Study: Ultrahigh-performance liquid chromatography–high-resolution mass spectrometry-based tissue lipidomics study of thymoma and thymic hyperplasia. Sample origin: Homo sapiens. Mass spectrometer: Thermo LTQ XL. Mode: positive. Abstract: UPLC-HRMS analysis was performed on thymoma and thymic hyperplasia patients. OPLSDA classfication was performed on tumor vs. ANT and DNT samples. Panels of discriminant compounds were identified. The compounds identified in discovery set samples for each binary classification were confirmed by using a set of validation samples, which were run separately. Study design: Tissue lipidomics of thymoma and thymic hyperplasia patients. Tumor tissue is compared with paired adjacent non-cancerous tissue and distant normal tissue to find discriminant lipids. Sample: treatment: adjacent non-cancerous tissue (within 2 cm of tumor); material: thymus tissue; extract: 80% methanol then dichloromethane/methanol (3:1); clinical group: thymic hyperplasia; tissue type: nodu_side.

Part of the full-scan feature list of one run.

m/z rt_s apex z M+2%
916.795 924 1.5e5 1 -
942.810 924 1.0e5 1 -
642.602 925 2.4e5 1 4
670.633 925 1.8e5 1 5
102.127 929 4.5e5 - -
634.648 929 1.0e5 1 5
846.292 931 2.5e5 1 50
177.033 932 1.3e5 - -
764.675 932 8.0e4 1 7
102.127 933 4.5e5 - -
109.033 934 1.7e5 3 -
132.101 934 9.3e4 - -
980.280 935 3.0e6 1 90
1008.309 935 5.2e5 1 89
121.122 935 3.6e5 - -
108.922 935 1.8e5 - -
109.144 935 1.6e5 - -
118.086 935 1.0e5 - -
109.255 935 9.3e4 - -
102.127 936 4.8e5 - -
650.643 937 2.0e5 1 7
109.033 937 1.6e5 3 -
118.086 940 9.7e4 - -
890.779 943 7.8e4 1 -
918.811 944 1.8e5 1 -
944.825 944 7.3e4 1 15
118.086 945 9.5e4 - -
324.216 945 7.2e4 - -
102.127 950 4.8e5 - -
121.122 951 3.5e5 - -
920.311 951 2.8e5 1 64
1054.298 954 1.8e6 1 100
121.122 954 4.0e5 - -
1082.327 954 2.9e5 1 98
117.257 954 1.2e5 3 -
117.146 954 1.1e5 - -
117.368 955 1.1e5 - -
103.111 955 9.2e4 - -
766.690 956 8.1e4 1 9
121.122 957 4.0e5 - -
792.706 958 2.2e5 1 7
102.127 959 4.9e5 - -
764.675 959 1.6e5 1 3
844.738 961 3.3e5 1 8
816.707 961 2.7e5 1 1
790.691 961 1.2e5 1 -
818.722 962 1.6e5 1 9
870.753 965 2.4e5 1 8
842.722 965 1.9e5 1 -
868.739 967 3.4e5 1 -
894.755 968 1.1e6 1 -
922.786 968 9.3e5 1 15
995.329 969 1.7e5 1 34
994.329 969 1.6e5 - -
1128.317 970 1.1e6 1 -
1157.346 970 2.2e5 1 49
1156.345 970 1.7e5 - -
125.592 970 7.9e4 - -
125.482 970 7.7e4 3 -
102.127 971 4.9e5 - -
118.086 971 1.0e5 - -
132.101 971 9.4e4 - -
121.122 972 4.4e5 - -
103.111 974 1.0e5 - -
102.127 975 4.9e5 - -
794.722 977 2.4e5 1 6
948.800 977 1.8e5 1 12
102.127 978 4.8e5 - -
920.770 978 2.6e5 1 -
766.692 978 2.4e5 1 30
820.738 980 5.5e5 1 7
818.724 981 7.6e5 1 -
792.708 981 6.2e5 1 -
873.773 982 4.8e5 1 2
121.122 982 4.0e5 - -
844.740 983 1.6e6 1 -
896.771 986 5.9e6 1 -
924.801 986 2.3e6 1 18
121.122 986 5.3e5 - -
102.757 986 1.3e5 - -
102.869 986 7.9e4 - -
870.756 986 4.2e6 1 26
121.122 987 5.6e5 - -
946.783 987 1.2e5 1 -
920.769 988 3.2e5 1 -
102.127 989 4.6e5 - -
174.160 990 1.2e5 - -
780.707 991 2.1e5 1 5
808.737 992 1.3e5 1 9
858.754 993 2.3e5 1 26
948.800 993 2.2e5 1 -
834.753 993 1.8e5 1 7
884.769 993 1.3e5 1 -
886.784 993 1.2e5 1 10
912.799 993 7.1e4 1 -
806.723 994 3.0e5 1 2
832.738 994 1.2e5 1 -
976.830 994 7.5e4 1 20
922.786 995 9.3e5 1 -
950.816 995 4.9e5 1 12
822.749 998 4.1e5 1 5
768.706 998 1.3e5 1 -
794.723 999 7.1e5 1 9
100.090 999 1.4e5 - -
876.791 999 1.4e5 1 -
846.756 1001 5.3e6 1 25
820.740 1001 2.5e6 1 -
872.772 1003 2.5e7 1 22
898.786 1003 1.5e7 1 -
100.090 1003 4.2e5 - -
926.816 1004 2.5e6 1 14
121.122 1004 6.4e5 - -
100.202 1004 1.7e5 - -
102.981 1004 1.3e5 - -
103.111 1004 1.3e5 - -
103.092 1004 7.4e4 - -
898.753 1005 8.4e4 1 49
877.722 1005 8.4e4 1 -
121.122 1007 6.6e5 - -
950.816 1009 3.2e5 1 -
782.722 1009 1.4e5 1 10
860.771 1010 7.1e5 1 -
121.122 1010 5.5e5 - -
888.799 1010 2.7e5 1 10
924.800 1011 9.2e5 1 -
834.755 1011 5.1e5 1 -
886.786 1011 4.8e5 1 -
808.739 1011 4.6e5 1 12
102.127 1011 4.4e5 1 -
952.831 1011 3.5e5 1 -
914.815 1011 1.5e5 1 12
121.122 1012 5.3e5 - -
102.127 1013 4.8e5 1 -
121.122 1015 5.3e5 - -
100.202 1015 1.1e5 - -
851.782 1016 1.4e5 - -
100.091 1017 8.5e5 - -
822.755 1018 2.1e6 1 10
874.819 1018 2.2e5 1 20
901.837 1018 7.0e4 - -
900.801 1019 1.6e7 1 -
103.205 1019 9.8e4 - -
874.787 1020 3.4e7 1 22
848.772 1020 7.9e6 1 18
928.831 1020 1.9e6 1 13
100.090 1020 9.3e5 3 -
100.202 1020 5.7e5 - -
100.314 1020 4.3e5 - -
121.122 1021 6.8e5 - -
796.738 1021 2.2e5 1 13
900.768 1021 9.3e4 1 52
879.737 1021 9.1e4 1 18
100.090 1022 7.3e5 3 -
878.806 1023 8.1e4 - -
102.091 1024 7.7e4 - -
102.127 1025 4.5e5 - -
952.830 1025 1.5e5 1 -
954.845 1026 1.2e5 1 -
174.160 1026 1.1e5 - -
862.786 1027 7.3e5 1 -
103.111 1027 1.3e5 - -
888.801 1028 7.0e5 1 -
121.122 1028 5.9e5 - -
836.770 1028 5.0e5 1 18
102.127 1028 4.9e5 1 -
916.831 1028 2.4e5 1 12
810.754 1028 2.2e5 1 -
824.770 1030 1.2e6 1 12
102.127 1030 5.1e5 1 -
853.804 1030 2.9e5 1 -
100.314 1032 1.9e5 - -
100.426 1032 1.2e5 3 -
100.538 1032 1.1e5 - -
102.127 1033 3.6e5 - -
876.803 1036 1.9e7 1 24
902.817 1036 1.1e7 1 -
100.426 1036 4.0e5 - -
100.538 1036 3.0e5 - -
850.787 1037 5.4e6 1 18
930.847 1037 1.9e6 1 13
121.122 1037 8.0e5 - -
100.314 1037 6.2e5 3 -
103.111 1037 1.5e5 - -
103.429 1037 1.0e5 - -
956.860 1037 8.1e4 1 22
881.753 1037 7.9e4 1 15
877.766 1037 7.2e4 1 -
121.122 1040 7.5e5 - -
132.101 1041 1.1e5 - -
890.816 1043 3.6e5 1 -
918.845 1043 1.3e5 1 14
864.801 1044 2.9e5 1 16
838.785 1044 1.2e5 1 11
102.127 1045 5.6e5 - -
852.802 1047 1.5e6 1 14
881.835 1047 4.3e5 1 4
103.111 1049 1.4e5 - -
100.538 1049 1.0e5 - -
958.877 1050 1.1e5 1 22
904.833 1052 3.2e6 1 -
932.863 1052 1.3e6 1 16
100.538 1052 1.9e5 3 -
100.650 1052 1.1e5 - -
100.762 1052 7.5e4 - -
103.653 1052 7.2e4 - -
878.817 1053 2.1e6 1 -
121.122 1053 7.0e5 - -
102.127 1055 6.0e5 - -
118.086 1055 1.1e5 - -
102.127 1058 5.9e5 - -
177.033 1059 1.0e5 - -
116.143 1059 7.1e4 - -
102.127 1060 6.5e5 - -
103.111 1061 1.3e5 - -
880.833 1062 9.0e5 1 13
909.866 1062 3.0e5 - -
102.127 1063 6.1e5 - -
132.101 1065 9.9e4 - -
121.122 1067 6.1e5 - -
934.878 1068 3.7e5 1 -
102.127 1069 6.3e5 - -
906.848 1069 5.4e5 1 -
132.101 1070 9.4e4 - -
